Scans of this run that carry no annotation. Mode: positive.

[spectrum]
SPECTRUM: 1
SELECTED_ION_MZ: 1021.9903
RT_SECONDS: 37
m/e,RA
101.0028,43
547.4644,43
720.1429,38
805.4149,55
840.6447,38
856.6363,37
873.5961,45
943.9816,100
944.1129,45
944.9954,56

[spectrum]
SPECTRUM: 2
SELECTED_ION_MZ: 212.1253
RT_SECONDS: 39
m/e,RA
106.0646,100
107.0004,48
107.0503,59
108.0489,44
120.9505,46
123.0396,60
124.9721,44
136.0731,45
152.0768,54
153.0721,54

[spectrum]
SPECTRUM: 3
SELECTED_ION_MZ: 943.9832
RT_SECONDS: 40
m/e,RA
398.9751,32
442.4815,54
513.7285,42
538.5033,33
549.2490,37
569.7089,25
608.3050,23
657.6256,24
766.3253,46
943.9950,100

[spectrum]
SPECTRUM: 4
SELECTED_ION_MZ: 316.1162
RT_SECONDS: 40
m/e,RA
107.0518,42
132.9796,50
149.1110,40
186.9334,41
197.0877,65
217.0069,41
217.0276,50
231.0367,50
260.0552,100
316.1209,63

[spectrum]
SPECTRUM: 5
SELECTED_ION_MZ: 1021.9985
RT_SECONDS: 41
m/e,RA
101.0058,53
135.0001,40
465.0530,46
509.3798,42
519.9684,47
538.8313,51
650.7275,37
687.7251,43
943.7941,57
943.9895,100

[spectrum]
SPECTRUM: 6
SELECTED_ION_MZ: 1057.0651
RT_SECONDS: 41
m/e,RA
136.0724,55
420.9695,38
698.6934,36
810.6647,59
943.4639,35
944.0089,100
945.0419,36
945.9661,36
1021.9480,34
1022.2407,51

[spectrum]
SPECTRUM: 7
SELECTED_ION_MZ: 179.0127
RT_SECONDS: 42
m/e,RA
97.9968,37
101.0013,100
125.9638,39
128.9321,51
142.9560,54
162.9765,34

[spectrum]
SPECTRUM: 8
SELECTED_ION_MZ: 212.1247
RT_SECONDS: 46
m/e,RA
106.9652,38
107.0493,81
114.0915,30
134.0598,100
135.0670,29
138.9577,29
150.9099,33
152.0720,34
154.0757,33
194.1227,29

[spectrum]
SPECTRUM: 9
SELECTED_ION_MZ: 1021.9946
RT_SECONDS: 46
m/e,RA
100.9985,37
507.7497,32
519.4732,26
608.2306,25
717.1533,32
943.9920,100
944.1903,28
944.9667,27
945.1447,44
945.9935,32

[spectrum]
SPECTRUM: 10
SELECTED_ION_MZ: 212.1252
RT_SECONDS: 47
m/e,RA
87.0075,23
107.0481,100
108.0522,51
109.0278,40
123.0477,24
134.0565,58
134.9447,25
135.0442,21
152.0667,54
153.0694,20

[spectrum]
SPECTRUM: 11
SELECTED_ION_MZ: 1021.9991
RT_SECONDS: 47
m/e,RA
175.0352,18
295.7661,30
505.8009,22
528.4626,29
537.4919,24
562.8974,25
790.8219,21
881.9803,20
943.9944,100
945.0076,20

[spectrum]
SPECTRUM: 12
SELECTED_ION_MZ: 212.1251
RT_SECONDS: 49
m/e,RA
104.9717,32
106.0639,38
107.0498,100
108.0529,38
109.0266,40
134.0589,100
135.0447,39
135.0649,35
150.9639,30
152.0737,71

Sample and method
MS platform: maXis
Extract: methanol
Run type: standard
Dose: 10 µM
Data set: NIH Pharmacologically Active Library
